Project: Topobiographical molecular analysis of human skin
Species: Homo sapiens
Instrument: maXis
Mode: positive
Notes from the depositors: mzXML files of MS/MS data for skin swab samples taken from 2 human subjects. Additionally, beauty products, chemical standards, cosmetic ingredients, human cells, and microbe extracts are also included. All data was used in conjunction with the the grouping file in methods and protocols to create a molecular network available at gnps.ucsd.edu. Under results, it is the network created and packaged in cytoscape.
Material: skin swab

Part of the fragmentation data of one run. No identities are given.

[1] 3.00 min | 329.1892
133.0847; 74 | 144.0759; 20 | 166.0892; 30 | 177.1106; 40 | 188.1021; 45 | 199.1244; 15 | 210.1162; 30 | 221.1370; 17 | 232.1275; 25 | 243.1502; 14 | 254.1398; 21 | 311.1257; 26 | 312.1277; 11 | 318.1952; 79 | 318.6951; 40 | 319.1997; 10 | 327.2073; 15 | 329.1852; 100

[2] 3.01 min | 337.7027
133.0847; 14 | 144.0752; 6 | 166.0891; 10 | 177.1109; 5 | 188.1018; 8 | 189.0438; 7 | 210.1138; 10 | 232.1273; 6 | 233.0704; 5 | 254.1400; 13 | 276.1533; 5 | 277.0989; 5 | 318.1956; 34 | 318.6935; 15 | 319.1945; 5 | 329.1847; 100 | 329.6874; 25 | 330.1891; 10

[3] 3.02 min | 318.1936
102.0684; 23 | 124.0791; 16 | 131.0676; 10 | 133.0853; 84 | 134.0901; 12 | 142.0893; 14 | 149.0571; 9 | 155.0975; 43 | 177.1109; 100 | 199.1238; 33 | 221.1369; 71 | 243.1547; 16 | 265.1630; 34 | 274.1696; 13 | 296.1763; 12 | 301.1640; 10 | 302.1679; 11 | 318.1931; 60

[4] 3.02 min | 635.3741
131.0685; 10 | 133.0846; 43 | 134.0888; 9 | 161.0287; 7 | 175.0942; 19 | 177.1103; 37 | 178.1139; 11 | 221.1380; 20 | 223.1517; 8 | 265.1631; 10 | 297.1698; 7 | 310.1940; 8 | 327.2000; 9 | 353.2213; 11 | 397.2454; 7 | 485.2906; 10 | 547.3312; 11 | 635.3833; 100

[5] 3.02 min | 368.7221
133.0846; 16 | 177.1099; 9 | 197.1078; 6 | 219.1227; 6 | 230.1112; 8 | 236.1364; 13 | 241.1345; 12 | 252.1244; 12 | 263.1478; 8 | 274.1372; 7 | 285.1626; 9 | 296.1505; 6 | 305.1566; 6 | 349.1808; 6 | 360.2051; 100 | 360.7064; 30 | 361.2075; 13 | 368.7177; 20

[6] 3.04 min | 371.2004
133.0858; 31 | 177.1107; 14 | 208.0997; 12 | 209.1519; 10 | 219.1210; 18 | 230.1117; 14 | 241.1353; 14 | 252.1250; 21 | 263.1483; 14 | 274.1385; 22 | 285.1613; 10 | 349.1824; 12 | 360.2059; 100 | 360.7069; 57 | 361.2074; 12 | 368.7186; 23 | 369.2173; 16 | 371.1971; 100

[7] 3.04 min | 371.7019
133.0849; 58 | 177.1106; 23 | 208.0992; 41 | 209.1532; 21 | 230.1133; 59 | 241.1344; 18 | 252.1247; 52 | 263.1480; 18 | 274.1379; 50 | 296.1543; 29 | 303.1389; 19 | 347.1675; 17 | 349.1817; 29 | 360.2055; 42 | 360.7069; 92 | 361.2079; 31 | 369.2190; 20 | 371.6969; 100

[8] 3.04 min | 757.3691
129.0654; 5 | 145.0937; 5 | 159.0771; 5 | 174.1394; 5 | 185.0975; 5 | 187.1154; 5 | 216.0792; 5 | 229.1446; 5 | 308.1824; 5 | 346.2021; 6 | 365.1375; 5 | 385.2419; 5 | 421.2404; 5 | 600.1948; 8 | 608.1801; 5 | 698.3546; 6 | 699.6844; 5 | 757.3610; 100

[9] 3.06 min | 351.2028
133.0846; 57 | 144.0762; 19 | 155.0993; 9 | 166.0894; 19 | 177.1106; 41 | 188.1020; 39 | 199.1239; 17 | 210.1151; 31 | 221.1373; 24 | 232.1272; 23 | 243.1490; 20 | 254.1409; 15 | 265.1633; 15 | 340.2084; 100 | 340.7099; 49 | 341.2126; 14 | 348.7209; 19 | 351.1987; 81

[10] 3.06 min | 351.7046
131.0680; 15 | 133.0851; 94 | 144.0759; 42 | 166.0887; 87 | 177.1110; 74 | 178.1154; 14 | 188.1018; 99 | 199.1239; 14 | 210.1150; 79 | 221.1393; 28 | 232.1275; 72 | 254.1402; 57 | 276.1541; 18 | 340.2068; 30 | 340.7096; 100 | 341.2121; 32 | 341.7086; 18 | 351.6996; 98

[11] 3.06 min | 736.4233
99.0433; 3 | 101.0212; 3 | 111.0443; 6 | 133.0854; 4 | 155.0628; 4 | 173.1361; 3 | 177.1081; 4 | 265.1702; 4 | 332.1702; 3 | 349.1849; 4 | 437.2342; 3 | 481.2632; 3 | 546.2010; 3 | 679.3914; 4 | 719.4041; 30 | 720.4093; 12 | 721.4164; 4 | 736.4314; 100

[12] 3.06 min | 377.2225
97.0995; 4 | 125.0962; 11 | 171.1006; 100 | 172.1055; 6 | 189.1107; 65 | 190.1131; 8 | 248.1377; 8

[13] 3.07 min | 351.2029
133.0844; 35 | 144.0755; 12 | 155.0968; 10 | 166.0888; 16 | 177.1112; 31 | 188.1019; 25 | 199.1233; 17 | 210.1156; 26 | 221.1369; 22 | 232.1278; 15 | 243.1492; 11 | 254.1437; 6 | 265.1629; 10 | 340.2074; 100 | 340.7079; 32 | 341.2121; 9 | 348.7207; 17 | 351.1982; 54

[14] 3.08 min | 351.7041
133.0833; 100 | 144.0758; 46 | 155.1012; 20 | 166.0882; 78 | 177.1104; 64 | 178.1205; 24 | 188.1015; 78 | 210.1160; 76 | 221.1388; 22 | 232.1271; 68 | 254.1419; 20 | 255.1494; 17 | 265.1637; 19 | 340.7094; 95 | 341.2125; 56 | 349.2193; 25 | 349.7209; 16 | 351.7017; 97

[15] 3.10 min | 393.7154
111.0424; 15 | 133.0856; 63 | 177.1114; 20 | 208.1001; 16 | 230.1124; 22 | 252.1255; 35 | 274.1382; 34 | 296.1515; 33 | 318.1662; 19 | 349.1831; 24 | 371.1970; 15 | 382.2174; 73 | 382.7188; 100 | 383.2214; 36 | 390.7314; 23 | 391.1938; 19 | 391.7329; 23 | 393.7104; 90

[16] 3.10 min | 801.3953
98.0697; 4 | 111.0815; 4 | 127.0794; 3 | 132.0900; 4 | 138.0650; 4 | 205.0474; 4 | 259.0531; 4 | 262.1696; 4 | 311.0828; 4 | 327.0843; 4 | 352.1635; 4 | 432.1194; 4 | 453.2636; 4 | 477.3032; 4 | 630.7141; 4 | 636.3688; 4 | 661.6981; 4 | 801.3901; 100

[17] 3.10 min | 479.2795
111.0413; 7 | 129.1113; 6 | 133.0850; 15 | 134.0885; 8 | 151.0879; 5 | 177.1109; 9 | 195.1227; 15 | 261.1273; 7 | 283.1759; 6 | 309.1921; 7 | 360.2179; 8 | 375.1999; 8 | 382.2134; 9 | 468.7610; 9 | 471.8287; 5 | 476.7566; 13 | 477.2614; 6 | 479.2759; 100

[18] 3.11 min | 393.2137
133.0846; 42 | 177.1118; 13 | 186.0857; 10 | 208.1004; 9 | 241.1329; 14 | 242.1388; 11 | 252.1242; 22 | 263.1441; 18 | 274.1390; 17 | 285.1607; 11 | 287.1452; 12 | 296.1477; 15 | 382.2193; 84 | 382.7193; 55 | 383.2201; 21 | 390.7319; 31 | 391.2332; 22 | 393.2090; 100

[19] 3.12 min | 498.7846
133.0840; 34 | 177.1094; 18 | 181.0480; 15 | 281.1502; 16 | 317.1714; 31 | 337.1168; 15 | 393.2058; 25 | 437.2346; 15 | 479.2731; 22 | 479.7842; 21 | 487.7888; 66 | 488.7943; 20 | 490.2697; 100 | 490.7699; 48 | 491.2685; 45 | 496.3010; 28 | 496.8091; 20 | 498.7793; 37

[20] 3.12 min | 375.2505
122.0649; 16 | 133.0852; 96 | 144.0759; 100 | 158.1005; 12 | 166.0890; 92 | 177.1115; 85 | 178.1140; 14 | 188.1029; 56 | 199.1280; 12 | 210.1150; 17 | 211.1673; 24 | 217.1022; 12 | 221.1378; 51 | 232.1257; 18 | 242.1738; 34 | 283.1761; 20 | 373.2082; 12 | 375.2476; 47

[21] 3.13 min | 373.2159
133.0851; 49 | 144.0758; 9 | 166.0894; 14 | 177.1118; 34 | 188.1026; 19 | 199.1239; 14 | 210.1147; 20 | 221.1373; 26 | 232.1280; 19 | 243.1495; 16 | 254.1400; 13 | 265.1638; 11 | 362.2213; 100 | 362.7223; 49 | 363.2242; 18 | 370.7349; 24 | 371.2328; 17 | 373.2125; 73

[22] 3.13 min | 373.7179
133.0851; 92 | 134.0874; 18 | 144.0753; 50 | 166.0882; 59 | 177.1114; 58 | 178.1140; 16 | 188.1022; 84 | 199.1241; 19 | 210.1149; 58 | 221.1372; 52 | 232.1283; 100 | 254.1404; 37 | 276.1581; 19 | 362.2208; 29 | 362.7234; 97 | 363.2243; 40 | 371.2344; 35 | 373.7143; 93

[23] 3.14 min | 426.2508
99.0449; 14 | 133.0850; 47 | 155.0674; 16 | 155.0951; 15 | 177.1104; 44 | 197.1066; 19 | 219.1235; 18 | 221.1349; 25 | 225.0755; 15 | 241.1327; 18 | 263.1443; 20 | 265.1394; 23 | 274.1335; 15 | 307.1754; 32 | 415.2234; 100 | 415.7256; 55 | 416.2270; 17 | 423.7330; 19

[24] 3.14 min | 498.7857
95.0467; 21 | 107.0454; 18 | 133.0843; 30 | 177.1120; 23 | 271.0829; 19 | 272.1542; 25 | 317.1709; 26 | 337.1039; 29 | 457.2696; 33 | 479.2808; 32 | 479.7824; 32 | 481.2551; 29 | 487.7893; 36 | 488.7928; 44 | 490.2663; 100 | 490.7702; 41 | 491.2759; 29 | 496.3025; 30

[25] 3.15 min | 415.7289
133.0848; 69 | 177.1107; 35 | 230.1116; 14 | 252.1265; 43 | 263.1478; 19 | 274.1402; 39 | 285.1629; 17 | 296.1519; 32 | 318.1660; 23 | 391.1928; 17 | 393.2091; 33 | 404.2313; 75 | 404.7342; 68 | 405.2345; 41 | 412.7456; 36 | 413.2462; 40 | 413.7449; 20 | 415.7248; 100

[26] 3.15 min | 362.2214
102.0672; 12 | 105.0305; 13 | 124.0790; 12 | 133.0854; 81 | 146.0895; 12 | 155.0980; 46 | 163.0764; 15 | 177.1116; 100 | 199.1253; 62 | 221.1367; 53 | 243.1505; 31 | 265.1651; 21 | 287.1781; 16 | 309.1880; 13 | 326.2317; 33 | 344.2448; 16 | 360.2101; 18 | 362.2227; 51

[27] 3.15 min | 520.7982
111.0459; 11 | 133.0859; 10 | 177.1095; 10 | 316.1848; 11 | 329.1480; 10 | 393.2031; 11 | 457.2599; 10 | 501.2875; 23 | 501.7929; 19 | 502.2900; 11 | 509.8019; 55 | 510.3032; 21 | 510.8074; 15 | 512.2805; 100 | 512.7828; 45 | 513.2833; 16 | 518.3175; 18 | 518.8148; 12

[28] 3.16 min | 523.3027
89.0568; 9 | 111.0417; 11 | 133.0840; 19 | 181.0474; 11 | 239.1438; 8 | 338.1917; 9 | 393.2102; 10 | 437.2369; 8 | 490.2823; 10 | 512.2792; 100 | 512.7829; 43 | 513.2844; 26 | 514.2912; 10 | 520.2661; 41 | 520.7927; 46 | 520.8682; 11 | 521.2927; 41 | 521.7968; 18

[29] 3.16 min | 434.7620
133.0844; 32 | 177.1098; 43 | 263.1492; 32 | 277.0894; 32 | 307.1888; 25 | 316.7012; 25 | 347.1004; 30 | 387.1335; 25 | 415.2191; 32 | 423.2072; 100 | 423.7127; 57 | 424.2038; 73 | 426.2393; 63 | 427.7512; 31 | 431.6978; 35 | 432.1948; 65 | 432.2233; 40 | 432.7105; 30

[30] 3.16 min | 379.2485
133.0831; 22 | 197.1080; 13 | 221.1354; 16 | 232.1432; 13 | 243.1506; 20 | 254.1372; 17 | 265.1570; 15 | 307.1749; 13 | 329.1854; 15 | 360.7015; 15 | 362.2200; 37 | 363.2306; 13 | 370.7321; 35 | 371.1927; 18 | 371.7087; 22 | 373.2132; 100 | 373.7105; 20 | 377.2042; 20

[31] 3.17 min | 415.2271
133.0853; 35 | 177.1107; 14 | 219.1222; 9 | 221.1386; 8 | 230.1117; 14 | 241.1346; 9 | 252.1254; 19 | 263.1488; 15 | 274.1398; 13 | 296.1522; 16 | 318.1631; 12 | 404.2313; 82 | 404.7344; 55 | 405.2362; 18 | 405.7355; 9 | 412.7444; 37 | 413.2455; 37 | 415.2225; 100

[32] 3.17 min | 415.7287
111.0447; 16 | 133.0847; 50 | 177.1108; 30 | 219.1233; 14 | 230.1098; 15 | 252.1248; 30 | 274.1387; 34 | 296.1492; 33 | 305.1578; 16 | 349.1827; 16 | 391.1913; 16 | 404.2316; 65 | 404.7330; 50 | 405.2334; 43 | 412.7439; 40 | 413.2491; 21 | 413.7431; 27 | 415.7237; 100

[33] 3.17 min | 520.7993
133.0830; 21 | 181.0479; 10 | 261.1276; 12 | 349.1786; 13 | 393.2044; 15 | 459.3200; 7 | 481.2652; 7 | 501.2885; 17 | 501.7890; 20 | 509.8042; 59 | 510.3072; 26 | 510.8039; 16 | 512.2822; 100 | 512.7804; 50 | 513.2849; 17 | 513.7793; 10 | 518.3173; 17 | 518.8179; 17

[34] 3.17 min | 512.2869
133.0849; 18 | 185.1167; 10 | 217.1003; 9 | 243.1224; 9 | 261.1314; 11 | 287.1457; 12 | 305.1560; 23 | 331.1603; 10 | 349.1758; 10 | 393.2026; 14 | 413.2448; 10 | 437.2352; 10 | 501.2904; 93 | 501.7927; 17 | 502.2970; 14 | 509.7983; 73 | 510.3030; 23 | 512.2850; 100

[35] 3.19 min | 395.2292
133.0853; 39 | 144.0759; 9 | 166.0888; 11 | 177.1117; 29 | 188.1022; 16 | 199.1245; 11 | 210.1147; 15 | 221.1374; 23 | 232.1290; 18 | 243.1505; 13 | 254.1425; 16 | 265.1649; 9 | 384.2347; 69 | 384.7365; 43 | 385.2374; 11 | 392.7488; 24 | 393.2476; 21 | 395.2254; 100

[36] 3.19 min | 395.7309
133.0850; 98 | 166.0882; 48 | 177.1119; 61 | 188.1021; 47 | 199.1240; 19 | 210.1155; 47 | 221.1375; 45 | 232.1284; 41 | 243.1505; 21 | 254.1422; 44 | 276.1547; 27 | 384.2344; 97 | 384.7360; 71 | 385.2368; 50 | 392.7464; 34 | 393.2471; 34 | 393.7475; 27 | 395.7271; 100

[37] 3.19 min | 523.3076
111.0427; 5 | 133.0828; 6 | 177.1105; 9 | 243.1240; 5 | 287.1485; 5 | 316.1754; 5 | 393.2073; 4 | 426.2485; 4 | 479.2733; 4 | 501.2845; 7 | 512.2791; 13 | 512.7860; 8 | 513.2786; 7 | 520.2643; 8 | 520.7947; 10 | 521.2830; 5 | 521.8004; 5 | 523.3045; 100

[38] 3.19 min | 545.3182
133.0843; 14 | 177.1106; 7 | 217.1024; 8 | 239.1457; 7 | 287.1481; 9 | 305.1547; 11 | 349.1842; 8 | 393.2060; 9 | 437.2325; 8 | 481.2589; 10 | 534.2949; 100 | 534.7975; 40 | 535.2964; 14 | 535.8046; 6 | 542.2787; 27 | 542.8065; 70 | 543.3072; 34 | 543.8098; 14

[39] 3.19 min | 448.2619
133.0827; 20 | 177.1084; 14 | 221.1378; 8 | 241.1355; 12 | 252.1245; 8 | 263.1444; 8 | 296.1483; 9 | 307.1716; 12 | 347.1681; 9 | 391.1945; 9 | 393.2076; 8 | 437.2354; 100 | 437.7365; 81 | 438.2406; 24 | 445.2179; 15 | 445.7506; 52 | 446.2501; 43 | 446.7520; 24

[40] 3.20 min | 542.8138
133.0849; 14 | 199.0958; 8 | 287.1469; 8 | 305.1574; 11 | 331.1752; 9 | 349.1852; 9 | 393.2081; 11 | 437.2364; 10 | 523.3026; 15 | 531.8187; 43 | 532.3179; 27 | 532.8203; 15 | 534.2953; 100 | 534.7965; 65 | 535.2958; 16 | 535.7997; 18 | 540.3281; 34 | 540.8369; 14

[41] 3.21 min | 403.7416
133.0861; 21 | 166.0875; 8 | 210.1194; 8 | 221.1347; 10 | 232.1258; 15 | 254.1401; 10 | 263.1464; 11 | 274.1333; 9 | 381.2021; 9 | 384.2339; 18 | 392.7480; 24 | 393.2039; 8 | 393.2503; 16 | 393.7453; 8 | 395.2243; 100 | 395.7255; 39 | 396.2247; 27 | 401.1205; 12

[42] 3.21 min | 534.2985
95.0474; 5 | 133.0858; 12 | 177.1099; 5 | 217.1036; 8 | 243.1204; 6 | 305.1574; 6 | 331.1712; 7 | 349.1821; 8 | 393.2109; 9 | 415.2329; 4 | 437.2365; 10 | 523.3034; 30 | 523.8046; 19 | 524.3132; 11 | 524.8015; 7 | 531.8168; 61 | 532.3173; 34 | 534.2961; 100

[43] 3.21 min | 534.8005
111.0414; 11 | 133.0850; 24 | 199.1003; 11 | 217.1025; 10 | 261.1305; 22 | 287.1466; 10 | 305.1564; 14 | 349.1809; 19 | 393.2075; 23 | 481.2613; 10 | 523.3008; 40 | 523.8025; 54 | 524.2991; 39 | 524.8077; 16 | 531.8142; 65 | 532.3156; 65 | 532.8209; 22 | 534.7941; 100

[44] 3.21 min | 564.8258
91.0458; 23 | 133.0865; 29 | 177.1118; 25 | 231.1323; 15 | 283.1771; 15 | 305.1559; 22 | 352.2230; 16 | 481.2607; 17 | 542.2737; 13 | 545.3109; 19 | 553.8295; 27 | 554.3190; 18 | 556.3066; 89 | 556.8054; 32 | 562.3386; 32 | 562.8468; 21 | 563.2709; 16 | 564.8194; 100

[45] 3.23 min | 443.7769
133.0837; 6 | 177.1123; 5 | 233.0771; 39 | 252.1264; 6 | 261.1315; 5 | 274.1382; 7 | 296.1502; 10 | 318.1597; 7 | 337.6987; 5 | 426.2467; 33 | 426.7447; 18 | 434.7586; 72 | 435.2593; 35 | 435.7568; 5 | 437.2354; 100 | 437.7361; 39 | 438.2369; 12 | 443.7719; 10

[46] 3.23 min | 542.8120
133.0841; 72 | 153.0528; 22 | 177.1106; 21 | 181.0483; 93 | 182.0505; 20 | 185.0821; 35 | 199.0587; 35 | 221.1354; 18 | 343.1017; 56 | 501.2889; 19 | 527.1755; 28 | 531.8159; 57 | 532.3188; 23 | 534.2957; 95 | 534.7955; 66 | 535.2889; 24 | 540.8311; 26 | 542.8071; 100

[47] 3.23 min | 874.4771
95.0184; 5 | 119.0847; 5 | 127.0749; 6 | 131.0819; 8 | 154.0938; 5 | 169.0015; 5 | 247.1345; 5 | 261.0825; 5 | 294.1238; 5 | 351.1725; 5 | 442.2414; 5 | 531.1744; 7 | 565.2879; 5 | 797.7114; 5 | 819.3005; 5 | 853.5048; 7 | 870.5142; 7 | 874.4681; 100

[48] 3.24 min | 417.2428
133.0855; 50 | 177.1103; 33 | 188.1022; 22 | 199.1248; 11 | 210.1145; 30 | 221.1383; 31 | 232.1282; 25 | 233.0773; 11 | 243.1506; 21 | 254.1419; 26 | 265.1636; 13 | 276.1546; 23 | 406.2473; 67 | 406.7477; 64 | 407.2533; 21 | 414.7611; 45 | 415.2599; 44 | 417.2386; 100

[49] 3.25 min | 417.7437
133.0850; 93 | 166.0891; 34 | 177.1108; 77 | 188.1026; 58 | 210.1162; 46 | 221.1377; 39 | 232.1282; 50 | 233.0777; 28 | 254.1408; 43 | 276.1547; 42 | 320.1820; 25 | 406.2464; 65 | 406.7459; 64 | 407.2516; 39 | 414.7586; 58 | 415.2599; 60 | 415.7640; 33 | 417.7421; 100

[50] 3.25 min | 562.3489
133.0843; 28 | 137.0596; 8 | 261.1284; 9 | 349.1835; 17 | 393.2068; 10 | 437.2321; 8 | 481.2616; 10 | 542.2791; 8 | 545.3157; 21 | 545.8160; 10 | 553.8286; 100 | 554.3302; 68 | 554.8268; 26 | 555.3289; 8 | 556.3079; 85 | 556.8081; 58 | 557.3087; 18 | 562.3417; 80

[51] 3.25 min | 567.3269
133.0844; 13 | 181.0490; 6 | 217.1040; 7 | 261.1295; 11 | 287.1445; 5 | 305.1567; 8 | 349.1808; 13 | 393.2105; 27 | 437.2353; 15 | 481.2624; 6 | 542.2767; 7 | 556.3073; 86 | 556.8123; 38 | 557.3109; 33 | 564.2905; 39 | 564.8182; 100 | 565.3192; 57 | 565.8242; 22

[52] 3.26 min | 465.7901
133.0844; 14 | 177.1111; 5 | 274.1396; 6 | 296.1505; 5 | 347.1665; 6 | 349.1843; 5 | 391.1948; 5 | 437.2351; 6 | 448.2571; 22 | 448.7586; 8 | 449.2613; 6 | 456.7719; 88 | 457.2725; 45 | 457.7745; 13 | 459.2495; 100 | 459.7505; 40 | 460.2531; 15 | 465.7857; 22

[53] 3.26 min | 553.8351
133.0841; 19 | 137.0571; 8 | 155.0673; 5 | 177.1101; 8 | 195.1236; 6 | 261.1286; 6 | 300.1985; 5 | 327.1968; 8 | 393.2039; 7 | 437.2332; 8 | 481.2570; 8 | 505.2600; 5 | 522.3363; 5 | 545.3157; 33 | 545.8163; 30 | 547.2963; 9 | 552.2997; 7 | 553.8276; 100

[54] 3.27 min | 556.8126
133.0843; 34 | 261.1279; 23 | 305.1535; 15 | 331.1696; 12 | 349.1822; 12 | 382.2190; 13 | 393.2092; 31 | 394.2107; 12 | 437.2406; 33 | 481.2582; 29 | 525.2933; 16 | 545.3156; 58 | 545.8158; 26 | 546.3209; 21 | 553.8294; 74 | 554.3338; 76 | 554.8304; 34 | 556.8094; 100

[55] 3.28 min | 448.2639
133.0847; 25 | 177.1111; 13 | 221.1373; 10 | 232.1266; 6 | 241.1331; 8 | 285.1617; 8 | 298.1674; 7 | 428.2596; 15 | 436.7738; 28 | 437.2414; 10 | 437.2754; 27 | 437.7746; 9 | 439.2504; 100 | 439.7525; 44 | 440.2530; 11 | 445.2885; 11 | 445.7862; 10 | 448.2629; 54

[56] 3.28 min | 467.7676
111.0440; 12 | 133.0836; 39 | 305.1538; 8 | 318.1606; 10 | 349.1833; 11 | 435.2166; 9 | 437.2327; 16 | 448.2557; 25 | 448.7624; 8 | 456.7708; 64 | 457.2731; 17 | 457.7706; 11 | 459.2493; 84 | 459.7502; 55 | 465.2840; 34 | 465.7854; 13 | 466.2305; 10 | 467.7618; 100

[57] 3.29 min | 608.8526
133.0865; 25 | 137.0610; 7 | 175.0905; 7 | 177.1092; 8 | 217.1033; 8 | 305.1549; 8 | 349.1847; 8 | 437.2371; 11 | 481.2607; 7 | 525.2866; 7 | 597.8560; 27 | 598.3566; 14 | 598.8565; 8 | 600.3355; 28 | 600.8354; 16 | 606.3693; 34 | 606.8680; 28 | 608.8455; 100

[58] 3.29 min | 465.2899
111.0405; 9 | 133.0851; 18 | 146.0716; 9 | 147.0801; 9 | 163.0611; 9 | 304.7023; 9 | 349.1720; 10 | 393.2036; 11 | 448.2604; 47 | 448.7618; 27 | 449.2546; 12 | 456.7713; 90 | 457.2704; 56 | 457.7726; 34 | 458.2904; 12 | 459.2488; 100 | 459.7541; 37 | 460.2580; 15

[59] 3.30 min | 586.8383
133.0850; 17 | 239.1465; 5 | 305.1547; 9 | 349.1821; 9 | 393.2073; 11 | 437.2324; 13 | 481.2619; 7 | 567.3274; 11 | 567.8343; 7 | 575.8425; 33 | 576.3446; 21 | 576.8436; 11 | 578.3212; 45 | 578.8204; 27 | 579.3221; 13 | 584.3544; 34 | 584.8561; 26 | 586.8319; 100

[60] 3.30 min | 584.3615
133.0844; 28 | 177.1107; 12 | 217.1022; 9 | 261.1324; 14 | 305.1555; 10 | 349.1845; 12 | 393.2070; 17 | 437.2328; 15 | 481.2617; 11 | 567.3257; 16 | 567.8287; 8 | 575.8417; 68 | 576.3416; 52 | 576.8433; 20 | 578.3201; 61 | 578.8207; 39 | 579.3211; 11 | 584.3565; 100
